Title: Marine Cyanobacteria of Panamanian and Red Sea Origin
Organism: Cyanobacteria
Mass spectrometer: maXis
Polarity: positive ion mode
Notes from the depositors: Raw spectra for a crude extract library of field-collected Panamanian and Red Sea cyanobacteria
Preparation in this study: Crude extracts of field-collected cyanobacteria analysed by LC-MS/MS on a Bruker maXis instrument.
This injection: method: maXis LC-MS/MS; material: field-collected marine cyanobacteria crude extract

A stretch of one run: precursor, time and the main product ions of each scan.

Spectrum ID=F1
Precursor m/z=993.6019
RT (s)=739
Mass, Height
324.6947, 8
439.7874, 7
481.2713, 8
514.7618, 15
536.3194, 7
591.2626, 8
944.7554, 8
990.7241, 8
991.6709, 9
993.6105, 100
END

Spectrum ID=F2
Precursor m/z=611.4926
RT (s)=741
Mass, Height
334.1210, 11
335.2179, 61
350.1946, 18
372.1775, 14
390.1903, 56
502.1863, 12
502.3145, 100
503.3169, 24
608.4661, 14
611.4989, 40
END

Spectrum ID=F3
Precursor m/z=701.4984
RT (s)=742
Mass, Height
302.1329, 17
393.2999, 12
459.3158, 17
487.3091, 13
519.2560, 12
589.3807, 23
640.4537, 13
698.6106, 13
699.3901, 16
701.5065, 100
END

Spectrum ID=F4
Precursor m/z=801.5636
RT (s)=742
Mass, Height
323.1031, 8
351.1082, 9
449.2673, 9
504.8370, 9
536.2841, 10
745.4763, 10
798.7123, 9
799.5844, 12
799.6267, 9
801.5664, 100
END

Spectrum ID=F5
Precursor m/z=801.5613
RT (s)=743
Mass, Height
424.2403, 10
497.3157, 10
514.7837, 11
571.3826, 23
577.2886, 12
612.2607, 9
798.7125, 10
799.5502, 15
799.6223, 25
801.5695, 100
END

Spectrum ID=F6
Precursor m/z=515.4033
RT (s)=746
Mass, Height
193.1198, 75
194.1203, 17
237.1085, 49
238.1162, 19
423.2107, 9
447.2143, 8
461.2314, 14
513.4011, 11
513.4736, 10
515.4054, 100
END

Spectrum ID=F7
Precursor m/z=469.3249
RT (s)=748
Mass, Height
212.1066, 7
297.0993, 6
449.4797, 4
467.3318, 6
467.3770, 10
469.3294, 100
END

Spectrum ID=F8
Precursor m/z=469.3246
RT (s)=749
Mass, Height
100.0761, 4
231.1342, 6
466.5459, 7
467.3724, 7
467.4778, 5
469.3297, 100
END

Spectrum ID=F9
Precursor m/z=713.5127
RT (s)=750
Mass, Height
318.1408, 9
331.2313, 9
425.2635, 14
434.2115, 12
472.3669, 17
709.5583, 11
710.6017, 28
711.4690, 12
711.6028, 10
713.5198, 100
END

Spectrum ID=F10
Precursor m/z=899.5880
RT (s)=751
Mass, Height
349.1249, 82
388.1683, 42
531.2346, 51
565.2432, 40
591.2615, 100
592.2583, 70
607.2593, 69
608.2496, 40
625.2651, 46
899.5784, 53
END

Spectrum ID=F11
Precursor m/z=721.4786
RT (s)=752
Mass, Height
146.1202, 13
221.0805, 12
265.0729, 22
265.2489, 30
267.0883, 25
292.2606, 12
535.2659, 15
719.4736, 70
719.5636, 42
721.4855, 100
END

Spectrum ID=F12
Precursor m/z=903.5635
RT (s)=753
Mass, Height
309.1305, 40
331.1145, 46
349.1294, 80
591.2620, 85
607.2526, 100
608.2529, 49
609.2665, 52
625.2667, 61
842.5781, 54
900.5881, 42
END

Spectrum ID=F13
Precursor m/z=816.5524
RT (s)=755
Mass, Height
277.1066, 16
305.1001, 34
306.1012, 14
323.1115, 46
591.5019, 14
756.5435, 20
759.4966, 35
813.5573, 39
814.5506, 38
816.5590, 100
END

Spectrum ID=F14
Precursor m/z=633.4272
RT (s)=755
Mass, Height
409.1798, 13
507.2753, 14
521.3129, 21
522.3107, 11
523.3383, 9
535.2708, 32
546.0274, 9
630.5325, 16
631.4370, 33
633.4341, 100
END

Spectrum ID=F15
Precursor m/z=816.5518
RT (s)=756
Mass, Height
259.0967, 30
277.1049, 24
281.1048, 13
287.0913, 18
305.1028, 21
323.1131, 38
756.5406, 21
813.5583, 17
814.5555, 31
816.5616, 100
END

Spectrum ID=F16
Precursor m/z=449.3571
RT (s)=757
Mass, Height
149.0211, 15
151.0923, 6
249.2135, 5
355.2735, 8
447.2900, 7
447.3429, 7
449.3617, 100
END

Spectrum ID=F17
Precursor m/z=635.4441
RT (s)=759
Mass, Height
362.2466, 4
409.1787, 10
411.2023, 6
521.3115, 7
522.3187, 5
523.3264, 21
524.3251, 5
535.2646, 11
633.4337, 44
635.4486, 100
END

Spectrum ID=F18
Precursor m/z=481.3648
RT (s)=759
Mass, Height
283.1803, 9
313.1741, 9
366.4071, 8
464.4489, 9
479.2111, 6
479.2513, 8
481.3687, 100
END

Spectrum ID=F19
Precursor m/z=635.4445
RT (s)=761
Mass, Height
108.0776, 8
109.0854, 7
207.1021, 12
521.3077, 23
523.3192, 19
524.3177, 7
563.4802, 8
631.4301, 7
633.4310, 68
635.4490, 100
END

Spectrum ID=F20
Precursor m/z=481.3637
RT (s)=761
Mass, Height
237.1562, 6
255.2434, 7
263.1993, 10
317.1585, 7
478.8595, 7
479.2108, 11
481.3680, 100
END

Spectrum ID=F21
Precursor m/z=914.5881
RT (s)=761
Mass, Height
329.1693, 15
360.1834, 11
372.1883, 9
400.1746, 18
418.1867, 22
469.3286, 22
470.3279, 11
855.5793, 20
856.5762, 16
914.5947, 100
END

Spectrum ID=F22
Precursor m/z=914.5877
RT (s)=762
Mass, Height
327.1765, 9
372.1789, 9
400.1755, 13
418.1824, 16
553.3969, 9
662.4042, 10
854.5734, 16
855.5758, 18
911.5950, 10
914.5949, 100
END

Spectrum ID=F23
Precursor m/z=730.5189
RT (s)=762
Mass, Height
189.0891, 26
207.1022, 22
233.0815, 23
235.0971, 31
279.0849, 100
353.1613, 21
561.3383, 22
618.3996, 32
673.4661, 39
730.5197, 52
END

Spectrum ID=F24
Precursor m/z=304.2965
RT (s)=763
Mass, Height
91.0522, 11
212.2417, 23
213.2336, 5
304.3004, 100
END

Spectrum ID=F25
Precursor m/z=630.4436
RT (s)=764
Mass, Height
104.9992, 9
144.0925, 6
436.3446, 10
521.3080, 13
522.3126, 8
545.3925, 8
602.4535, 100
603.4558, 45
604.4573, 10
627.4966, 9
END

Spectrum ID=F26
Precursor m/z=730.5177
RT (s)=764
Mass, Height
261.0724, 34
279.0878, 100
297.0940, 29
561.3373, 45
621.3597, 42
673.4615, 73
674.4647, 23
727.5333, 24
728.5019, 29
730.5211, 68
END

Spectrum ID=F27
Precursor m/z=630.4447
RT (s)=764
Mass, Height
221.0415, 10
294.1853, 8
435.3213, 9
521.2983, 10
536.3984, 10
602.4526, 100
603.4577, 32
604.4619, 9
627.4902, 19
628.4880, 13
END

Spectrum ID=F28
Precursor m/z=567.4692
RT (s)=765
Mass, Height
264.2679, 11
284.2419, 7
289.1759, 47
290.1819, 17
292.2975, 25
548.5379, 22
549.5427, 9
564.5966, 7
565.3558, 11
567.4726, 100
END

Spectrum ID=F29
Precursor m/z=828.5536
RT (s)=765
Mass, Height
227.1087, 8
306.1152, 8
306.1611, 7
374.1606, 7
535.2683, 9
768.5424, 16
770.5561, 11
826.5476, 9
826.5872, 9
828.5562, 100
END

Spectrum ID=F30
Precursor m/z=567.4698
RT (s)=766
Mass, Height
252.2722, 6
264.2690, 17
278.2834, 12
280.3007, 7
289.1776, 62
290.1775, 12
292.3017, 16
548.5437, 18
549.5351, 11
567.4760, 100
END

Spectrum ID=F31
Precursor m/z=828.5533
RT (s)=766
Mass, Height
334.1642, 20
374.1588, 9
656.4276, 9
716.4450, 7
768.5438, 25
769.5447, 12
770.5494, 15
771.5422, 8
826.6710, 9
828.5607, 100
END

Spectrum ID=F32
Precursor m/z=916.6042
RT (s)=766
Mass, Height
360.1777, 15
378.1902, 8
382.1609, 9
419.1824, 9
635.2877, 10
854.5688, 8
856.5934, 10
913.6309, 13
914.5948, 51
916.6127, 100
END

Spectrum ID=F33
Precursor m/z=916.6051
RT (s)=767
Mass, Height
314.1785, 9
321.1329, 10
361.1749, 9
378.1910, 19
418.1826, 11
796.5674, 10
856.5881, 8
913.6177, 17
914.5996, 49
916.6143, 100
END

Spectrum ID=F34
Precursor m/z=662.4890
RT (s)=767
Mass, Height
336.1734, 43
337.1628, 34
420.2263, 36
420.3084, 98
550.3720, 100
551.3788, 62
609.2289, 34
646.6159, 39
659.4698, 50
660.4745, 39
END

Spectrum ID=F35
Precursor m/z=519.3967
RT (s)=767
Mass, Height
219.1005, 56
237.1424, 100
477.3737, 52
483.3579, 57
516.3687, 76
516.4359, 59
517.3759, 88
517.8495, 68
END

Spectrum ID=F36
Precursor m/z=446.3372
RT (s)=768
Mass, Height
105.0678, 13
129.0724, 19
145.0626, 8
157.0650, 26
159.0813, 9
171.0808, 19
269.1910, 11
327.2683, 8
390.2789, 26
446.3416, 100
END

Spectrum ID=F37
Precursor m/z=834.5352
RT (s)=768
Mass, Height
249.1129, 17
277.1079, 42
288.1596, 15
295.1195, 60
335.1681, 20
774.5254, 21
830.5746, 64
831.5821, 100
832.5883, 40
834.5419, 59
END

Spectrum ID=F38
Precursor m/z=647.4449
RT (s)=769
Mass, Height
193.0492, 2
211.0599, 5
405.1868, 2
423.1994, 4
424.2008, 3
535.3249, 14
536.3272, 5
537.3281, 2
645.4772, 2
647.4493, 100
END

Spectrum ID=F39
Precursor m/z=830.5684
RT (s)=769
Mass, Height
277.1067, 14
295.1188, 10
334.1646, 19
352.1726, 14
718.4515, 13
768.5346, 15
770.5482, 18
771.5580, 9
828.5601, 88
830.5731, 100
END

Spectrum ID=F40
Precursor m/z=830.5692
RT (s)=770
Mass, Height
277.1057, 11
288.1581, 7
295.1169, 14
334.1647, 15
656.4122, 9
768.5430, 9
770.5518, 15
771.5533, 11
828.5616, 40
830.5751, 100
END

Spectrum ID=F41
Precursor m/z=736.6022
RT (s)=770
Mass, Height
193.0867, 12
236.1502, 19
239.0905, 31
279.0854, 12
474.3787, 19
498.3801, 46
499.3806, 25
733.4888, 39
734.4914, 25
736.6100, 100
END

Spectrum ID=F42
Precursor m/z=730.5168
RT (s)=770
Mass, Height
239.0892, 30
279.0872, 61
297.0991, 37
391.2824, 67
477.3198, 35
727.5093, 29
728.0075, 44
728.5156, 32
728.6316, 25
730.5253, 100
END

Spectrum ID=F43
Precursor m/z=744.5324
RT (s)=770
Mass, Height
219.0950, 8
251.0919, 21
308.1488, 7
630.4035, 8
632.4094, 25
634.4387, 7
687.4787, 10
741.5402, 7
742.5214, 45
744.5359, 100
END

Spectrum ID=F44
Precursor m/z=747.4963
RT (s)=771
Mass, Height
205.0890, 21
233.0803, 13
251.0927, 96
252.0958, 12
575.3573, 13
687.4799, 18
709.3825, 15
744.5406, 38
745.5421, 44
747.5019, 100
END

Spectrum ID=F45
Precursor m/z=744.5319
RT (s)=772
Mass, Height
205.0861, 22
251.0925, 83
252.0983, 18
269.1048, 21
575.3561, 17
632.4088, 19
635.3815, 13
687.4783, 18
742.5247, 73
744.5412, 100
END

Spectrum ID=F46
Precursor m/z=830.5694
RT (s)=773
Mass, Height
277.1072, 5
289.1553, 4
334.1634, 15
374.1548, 5
658.4253, 9
710.5304, 4
770.5553, 17
771.5625, 6
828.5620, 22
830.5757, 100
END

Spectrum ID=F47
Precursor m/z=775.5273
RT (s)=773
Mass, Height
82.0991, 8
146.1172, 24
210.0751, 9
538.2660, 8
663.4066, 18
664.4112, 11
772.5587, 9
773.4200, 9
773.6057, 18
775.5310, 100
END

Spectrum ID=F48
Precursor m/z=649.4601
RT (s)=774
Mass, Height
195.0650, 8
213.0744, 28
423.1992, 7
477.3205, 10
535.3259, 10
537.3377, 10
538.3482, 8
589.4441, 13
647.4503, 51
649.4651, 100
END

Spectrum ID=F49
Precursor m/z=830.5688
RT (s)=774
Mass, Height
260.1655, 8
277.1066, 21
288.1607, 7
295.1162, 15
316.1530, 7
334.1632, 11
535.2659, 7
770.5489, 8
828.5627, 18
830.5743, 100
END

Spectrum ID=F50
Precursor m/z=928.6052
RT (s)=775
Mass, Height
326.1744, 24
344.1845, 17
372.1755, 23
390.1895, 18
868.5868, 15
869.6264, 14
870.6079, 15
925.6475, 18
926.6732, 26
928.6147, 100
END

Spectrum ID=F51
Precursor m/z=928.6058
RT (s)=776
Mass, Height
326.1766, 16
344.1884, 10
354.1726, 6
390.1914, 20
653.3004, 6
868.5897, 18
869.5978, 12
925.6376, 6
926.6666, 10
928.6126, 100
END

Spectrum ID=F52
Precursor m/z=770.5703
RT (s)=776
Mass, Height
146.1187, 43
289.0773, 28
377.3331, 26
515.2599, 30
551.2820, 38
663.4104, 70
766.4863, 26
767.6011, 54
768.6959, 29
770.5735, 100
END

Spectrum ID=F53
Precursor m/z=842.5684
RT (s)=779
Mass, Height
254.1505, 11
300.1606, 11
318.1682, 14
328.1589, 10
346.1662, 20
364.1748, 8
567.2960, 8
670.4254, 8
782.5546, 17
842.5757, 100
END

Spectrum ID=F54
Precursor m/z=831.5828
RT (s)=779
Mass, Height
259.0958, 13
277.1049, 22
295.1160, 16
334.1628, 18
536.2802, 13
719.4655, 18
770.5531, 17
828.5513, 19
829.5966, 57
831.5908, 100
END

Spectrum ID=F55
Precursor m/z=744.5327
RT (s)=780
Mass, Height
205.0867, 10
251.0913, 59
252.0947, 11
269.1015, 10
308.1512, 11
572.3940, 11
632.4124, 9
684.5181, 14
742.5229, 17
744.5376, 100
END

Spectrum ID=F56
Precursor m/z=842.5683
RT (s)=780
Mass, Height
272.1657, 7
300.1608, 9
318.1698, 9
346.1635, 19
347.1674, 5
364.1746, 5
670.4234, 5
782.5551, 12
783.5552, 5
842.5750, 100
END

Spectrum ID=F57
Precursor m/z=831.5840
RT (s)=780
Mass, Height
249.1079, 13
259.0943, 19
277.1058, 39
295.1169, 49
334.1631, 14
535.2666, 17
607.3431, 12
828.5602, 39
829.5913, 59
831.5948, 100
END

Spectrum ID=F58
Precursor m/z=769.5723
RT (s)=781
Mass, Height
225.0749, 11
293.1727, 8
483.3310, 15
513.3401, 100
514.3417, 22
515.3422, 12
535.2606, 9
766.5461, 10
767.5699, 9
769.5747, 87
END

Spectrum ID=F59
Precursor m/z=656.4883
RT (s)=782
Mass, Height
179.0685, 23
225.0747, 100
437.2118, 48
467.3322, 40
489.3181, 39
544.3594, 39
546.3717, 40
549.3384, 92
601.4435, 31
656.4857, 89
END

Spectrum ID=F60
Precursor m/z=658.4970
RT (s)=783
Mass, Height
179.0701, 21
207.0658, 36
225.0767, 100
377.1935, 17
437.2112, 19
489.3190, 37
549.3394, 46
601.4426, 37
656.4868, 15
658.5005, 34
END

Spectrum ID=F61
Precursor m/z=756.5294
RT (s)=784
Mass, Height
122.0983, 8
320.1497, 19
335.2575, 6
586.3979, 5
644.4146, 5
696.5206, 5
753.5723, 7
753.6458, 5
754.5685, 6
756.5377, 100
END

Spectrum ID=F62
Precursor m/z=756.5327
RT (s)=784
Mass, Height
122.0944, 8
292.1563, 7
302.1383, 14
320.1488, 24
472.2630, 10
584.3896, 12
644.4050, 7
696.5145, 15
697.5162, 15
756.5355, 100
END

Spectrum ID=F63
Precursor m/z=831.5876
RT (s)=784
Mass, Height
259.0974, 11
267.0873, 10
277.1009, 21
295.1162, 21
536.2720, 8
661.4576, 10
719.4741, 19
775.5220, 17
829.5872, 16
831.5930, 100
END

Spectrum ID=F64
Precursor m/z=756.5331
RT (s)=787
Mass, Height
274.1433, 10
302.1374, 9
320.1482, 36
321.1534, 9
472.2646, 8
584.3906, 13
644.4143, 10
696.5148, 13
697.5190, 9
756.5374, 100
END

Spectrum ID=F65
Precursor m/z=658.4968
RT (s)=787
Mass, Height
179.0696, 10
207.0641, 24
225.0743, 60
377.1911, 10
434.2491, 11
489.3205, 19
546.3762, 17
549.3403, 12
601.4404, 15
658.5009, 100
END

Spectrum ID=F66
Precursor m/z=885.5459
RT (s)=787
Mass, Height
547.2302, 18
549.2407, 25
591.2516, 11
607.2573, 56
608.2576, 30
609.2697, 22
882.6251, 10
883.6448, 13
883.6984, 14
885.5551, 100
END

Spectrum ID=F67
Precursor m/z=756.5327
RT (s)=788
Mass, Height
256.1342, 7
274.1430, 8
302.1391, 7
320.1497, 27
584.3917, 13
644.4108, 11
645.4163, 7
696.5141, 18
697.5192, 11
756.5385, 100
END

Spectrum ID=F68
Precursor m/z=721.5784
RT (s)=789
Mass, Height
118.1217, 8
146.1185, 11
235.1310, 6
289.2162, 5
535.2714, 10
641.4269, 6
643.4339, 5
718.5386, 8
719.5464, 15
721.5823, 100
END

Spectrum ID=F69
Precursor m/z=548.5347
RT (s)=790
Mass, Height
144.0756, 61
186.1489, 54
191.1038, 100
203.1116, 70
236.2413, 70
333.2849, 75
545.3696, 81
545.3885, 80
546.4205, 67
546.4730, 58
END

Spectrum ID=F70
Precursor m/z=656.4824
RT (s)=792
Mass, Height
179.0696, 54
207.0646, 29
225.0755, 98
332.1908, 28
377.1969, 39
467.3311, 44
546.3686, 30
549.3311, 25
601.4485, 36
656.4846, 100
END

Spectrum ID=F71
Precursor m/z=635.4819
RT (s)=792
Mass, Height
262.2494, 11
353.2318, 12
442.3132, 8
482.3257, 8
605.4695, 9
617.5765, 11
632.6067, 13
633.3906, 8
633.4319, 24
635.4860, 100
END

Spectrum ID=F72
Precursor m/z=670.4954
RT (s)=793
Mass, Height
177.0882, 10
311.2883, 6
446.2506, 30
447.0988, 6
447.2496, 15
558.3762, 34
559.3764, 16
560.3786, 6
667.5381, 7
670.4995, 100
END

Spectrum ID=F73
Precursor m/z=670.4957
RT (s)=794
Mass, Height
219.0980, 5
334.1318, 8
428.2390, 7
446.2517, 15
447.2578, 8
558.3786, 34
559.3764, 12
560.3752, 12
668.5318, 8
670.5029, 100
END

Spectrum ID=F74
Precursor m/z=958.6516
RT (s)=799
Mass, Height
349.1287, 32
350.1304, 12
388.1778, 13
404.1678, 12
423.1948, 12
901.5999, 18
902.6053, 15
955.7380, 16
956.6371, 65
958.6539, 100
END

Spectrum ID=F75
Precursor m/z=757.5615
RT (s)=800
Mass, Height
223.0624, 13
320.1440, 12
431.2511, 19
515.3826, 21
516.3823, 12
645.4400, 13
755.5716, 14
755.6119, 15
755.6811, 17
757.5690, 100
END

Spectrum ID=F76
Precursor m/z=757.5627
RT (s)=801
Mass, Height
223.0641, 8
320.0994, 6
355.0699, 9
432.2418, 14
433.2322, 6
515.3809, 10
516.3856, 7
533.3180, 7
645.4459, 17
757.5654, 100
END

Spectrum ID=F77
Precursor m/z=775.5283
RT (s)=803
Mass, Height
318.2105, 4
326.3041, 4
498.3367, 4
551.2815, 8
663.4038, 13
664.4113, 9
717.5478, 5
772.5422, 4
773.6063, 13
775.5316, 100
END

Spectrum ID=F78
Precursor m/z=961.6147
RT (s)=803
Mass, Height
285.1123, 10
313.0959, 17
331.1143, 15
349.1293, 29
350.1345, 14
587.3521, 11
898.6317, 10
958.6567, 77
959.6557, 59
961.6181, 100
END

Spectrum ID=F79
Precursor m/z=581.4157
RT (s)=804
Mass, Height
180.1007, 16
282.2679, 8
304.1883, 7
305.1747, 10
313.1810, 17
341.2113, 10
342.2161, 7
578.4301, 18
579.5619, 9
581.4235, 100
END

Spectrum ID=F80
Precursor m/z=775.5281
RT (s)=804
Mass, Height
105.0728, 8
267.0890, 9
283.2606, 6
286.1015, 6
589.3345, 9
663.4100, 10
664.4058, 9
665.4310, 5
719.4720, 8
775.5382, 100
END

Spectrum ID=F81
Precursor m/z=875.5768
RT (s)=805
Mass, Height
225.1147, 15
305.1018, 24
323.1112, 16
593.2762, 14
815.5579, 16
871.5613, 28
872.5641, 22
872.6220, 100
873.6277, 40
875.5847, 81
END

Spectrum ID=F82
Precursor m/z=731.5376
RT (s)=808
Mass, Height
161.1265, 6
407.2392, 8
425.3183, 8
452.3572, 6
727.7185, 8
728.6142, 7
728.9648, 11
729.3868, 14
729.5855, 22
731.5471, 100
END

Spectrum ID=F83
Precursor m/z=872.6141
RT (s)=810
Mass, Height
305.1045, 46
323.1151, 82
591.2615, 37
592.2640, 25
812.6022, 21
815.5640, 32
869.5590, 19
870.5691, 22
870.6036, 23
872.6203, 100
END

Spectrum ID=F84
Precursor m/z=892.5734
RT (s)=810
Mass, Height
532.2411, 22
550.2535, 16
560.2362, 21
591.2601, 35
592.2649, 72
593.2685, 34
609.2681, 24
610.2739, 29
888.5734, 100
889.5758, 65
END

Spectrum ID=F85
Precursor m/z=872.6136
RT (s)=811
Mass, Height
259.0958, 27
277.1043, 24
287.0895, 26
305.1008, 40
323.1133, 75
591.2586, 26
812.6028, 21
815.5640, 32
870.5994, 21
872.6221, 100
END

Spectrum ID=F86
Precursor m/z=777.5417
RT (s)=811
Mass, Height
221.0803, 9
222.0749, 7
240.2321, 8
265.0684, 8
267.0877, 13
497.3045, 19
511.2653, 12
563.3923, 11
775.5333, 43
777.5492, 100
END

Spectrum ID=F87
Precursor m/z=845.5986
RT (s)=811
Mass, Height
233.0791, 9
279.0856, 16
561.3434, 11
567.3002, 18
568.2957, 14
841.6790, 12
842.6255, 10
843.6030, 16
843.6449, 11
845.6053, 100
END

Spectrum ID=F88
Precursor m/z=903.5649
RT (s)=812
Mass, Height
537.2288, 100
538.2385, 28
555.2329, 66
581.2119, 49
587.2605, 47
613.2442, 53
625.2704, 44
631.2555, 66
791.4864, 26
901.5348, 34
END

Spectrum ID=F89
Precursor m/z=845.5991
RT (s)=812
Mass, Height
189.0944, 9
235.0995, 9
251.0925, 14
279.0862, 9
566.2911, 17
567.2994, 35
673.4703, 9
786.5834, 10
842.6805, 11
845.6096, 100
END

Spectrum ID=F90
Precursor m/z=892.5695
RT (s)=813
Mass, Height
591.2614, 41
592.2650, 100
593.2675, 37
609.2702, 33
610.2739, 43
611.2772, 15
870.5621, 10
888.5735, 96
889.5767, 89
890.5798, 19
END

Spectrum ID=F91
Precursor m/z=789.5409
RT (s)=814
Mass, Height
251.0915, 14
505.2821, 11
548.3964, 16
565.3007, 13
617.4127, 12
677.4288, 59
678.4338, 27
786.5850, 19
787.6034, 15
789.5492, 100
END

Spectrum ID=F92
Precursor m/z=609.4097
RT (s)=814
Mass, Height
284.2559, 25
285.2576, 11
309.3066, 8
331.1898, 10
333.2008, 9
357.2529, 8
441.2128, 6
442.2302, 7
607.4086, 7
609.4168, 100
END

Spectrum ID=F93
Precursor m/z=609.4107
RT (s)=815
Mass, Height
284.2552, 10
331.1902, 6
333.2001, 4
441.2132, 3
539.2963, 3
606.3906, 2
606.4357, 2
607.4266, 3
609.4159, 100
END

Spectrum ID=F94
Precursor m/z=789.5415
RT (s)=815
Mass, Height
189.0893, 6
279.0910, 17
505.2750, 6
562.3485, 6
677.4195, 14
729.5280, 11
730.5338, 10
786.5834, 18
787.5893, 17
789.5486, 100
END

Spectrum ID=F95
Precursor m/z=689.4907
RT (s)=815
Mass, Height
353.1231, 11
366.3372, 12
465.2494, 16
466.2479, 13
577.3656, 42
578.3743, 14
686.5466, 21
687.5126, 31
687.5964, 18
689.4969, 100
END

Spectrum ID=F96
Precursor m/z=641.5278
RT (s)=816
Mass, Height
329.2473, 6
365.2360, 6
638.3998, 7
638.6720, 5
639.4081, 8
639.5192, 13
639.6637, 6
641.5325, 100
END

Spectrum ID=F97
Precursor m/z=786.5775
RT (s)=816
Mass, Height
235.0945, 19
279.0867, 40
505.2837, 21
565.2857, 23
617.3985, 29
618.4099, 21
674.4615, 22
677.4240, 50
782.5804, 22
786.5873, 100
END

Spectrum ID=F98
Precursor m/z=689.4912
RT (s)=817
Mass, Height
465.2470, 10
577.3705, 19
578.3702, 9
579.3760, 9
580.3878, 8
686.5582, 11
687.4523, 11
687.5272, 13
687.6011, 9
689.4965, 100
END

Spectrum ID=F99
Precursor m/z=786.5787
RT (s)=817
Mass, Height
235.0968, 36
279.0865, 52
297.0967, 21
505.2795, 22
617.4016, 31
677.4191, 39
678.4238, 28
729.5280, 49
784.5717, 20
786.5870, 100
END

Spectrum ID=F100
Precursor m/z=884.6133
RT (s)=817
Mass, Height
531.2403, 19
532.2426, 6
548.2415, 6
549.2491, 14
559.2345, 15
591.2614, 100
592.2638, 26
608.2637, 13
609.2717, 38
610.2735, 14
END

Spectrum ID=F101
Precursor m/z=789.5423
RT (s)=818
Mass, Height
207.1021, 8
279.0855, 26
297.0961, 10
617.4018, 10
677.4236, 8
729.5289, 15
730.5303, 7
786.5855, 9
787.5965, 7
789.5499, 100
END

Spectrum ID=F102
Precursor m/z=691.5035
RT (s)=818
Mass, Height
353.1187, 7
467.2594, 10
577.3721, 6
579.3852, 20
580.3905, 13
661.3875, 6
688.5325, 7
688.5953, 10
689.4991, 54
691.5118, 100
END

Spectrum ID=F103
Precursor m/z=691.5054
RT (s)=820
Mass, Height
278.2885, 3
375.2463, 3
465.2395, 5
467.2612, 7
577.3685, 6
578.3744, 4
579.3872, 18
580.3932, 8
689.4940, 24
691.5109, 100
END

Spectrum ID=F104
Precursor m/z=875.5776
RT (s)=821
Mass, Height
259.0976, 37
277.1093, 21
287.0922, 18
305.1015, 33
323.1124, 73
324.1146, 16
379.1830, 13
703.4371, 20
872.6221, 23
875.5853, 100
END

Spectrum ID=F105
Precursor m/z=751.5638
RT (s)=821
Mass, Height
470.3185, 11
709.3843, 13
711.3754, 18
747.5714, 27
747.7079, 11
748.5715, 20
748.6910, 11
748.7312, 15
749.5664, 55
751.5679, 100
END

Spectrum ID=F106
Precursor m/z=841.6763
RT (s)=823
Mass, Height
235.0988, 31
261.0767, 45
279.0867, 100
297.0932, 53
566.2872, 32
567.2891, 69
673.4686, 45
733.4886, 32
785.5878, 56
841.6829, 69
END

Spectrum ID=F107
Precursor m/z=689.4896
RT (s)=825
Mass, Height
353.1228, 9
465.2446, 18
577.3721, 24
578.3751, 12
579.3788, 10
685.5466, 8
686.4363, 6
686.5705, 7
687.4968, 7
689.4988, 100
END

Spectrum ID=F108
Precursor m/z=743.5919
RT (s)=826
Mass, Height
105.0669, 7
221.0363, 10
516.4012, 12
582.2074, 8
635.4553, 6
667.6577, 8
725.9305, 6
740.5486, 7
741.6095, 8
743.6018, 100
END

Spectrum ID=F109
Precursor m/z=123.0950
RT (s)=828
Mass, Height
92.0503, 17
103.9570, 18
106.0668, 25
107.0719, 100
121.0917, 34
123.0924, 46
END

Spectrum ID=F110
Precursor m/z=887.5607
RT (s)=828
Mass, Height
533.2535, 52
549.2587, 31
591.2588, 83
592.2620, 40
593.2716, 41
609.2632, 54
884.6174, 92
885.5471, 37
885.6252, 68
887.5635, 100
END

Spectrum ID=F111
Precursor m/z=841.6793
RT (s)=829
Mass, Height
207.0970, 25
233.0763, 19
251.0879, 18
279.0865, 100
297.0952, 42
566.2907, 54
567.2935, 43
568.2942, 21
785.5861, 20
841.6840, 33
END

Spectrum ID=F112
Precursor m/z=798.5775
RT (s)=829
Mass, Height
134.0949, 7
198.1872, 7
209.1104, 7
279.0850, 9
352.3069, 7
574.3271, 14
686.4583, 18
687.4651, 9
688.4659, 8
798.5831, 100
END

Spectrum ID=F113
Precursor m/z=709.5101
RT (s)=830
Mass, Height
127.0009, 8
146.1015, 8
472.3533, 8
515.9341, 8
652.3378, 9
706.4349, 11
706.5007, 13
706.6011, 11
707.4470, 9
709.5159, 100
END

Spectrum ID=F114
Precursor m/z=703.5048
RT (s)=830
Mass, Height
153.9652, 7
461.2445, 7
479.2624, 13
591.3900, 22
592.3916, 14
699.5687, 12
700.5755, 23
701.5270, 9
701.5463, 10
703.5099, 100
END

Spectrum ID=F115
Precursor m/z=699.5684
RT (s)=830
Mass, Height
203.1456, 9
219.0872, 7
327.1696, 7
479.2574, 20
480.2609, 7
504.3441, 7
591.3895, 11
696.6119, 10
697.5553, 13
699.5709, 100
END

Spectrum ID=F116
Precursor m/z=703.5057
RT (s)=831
Mass, Height
367.1367, 6
461.2535, 5
479.2675, 13
480.2654, 5
591.3880, 35
592.3942, 9
699.5796, 5
700.5727, 12
701.5710, 9
703.5142, 100
END

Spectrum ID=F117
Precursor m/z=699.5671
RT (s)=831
Mass, Height
137.1478, 16
253.0709, 14
327.1496, 29
461.2589, 22
477.8259, 19
479.2660, 64
552.4066, 15
565.3201, 16
591.3909, 100
592.3854, 60
END

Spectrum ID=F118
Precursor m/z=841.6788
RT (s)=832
Mass, Height
205.0945, 23
251.0903, 30
279.0885, 100
297.0974, 69
566.2933, 37
567.2964, 89
568.2885, 32
733.4946, 22
785.5904, 42
786.5999, 28
END
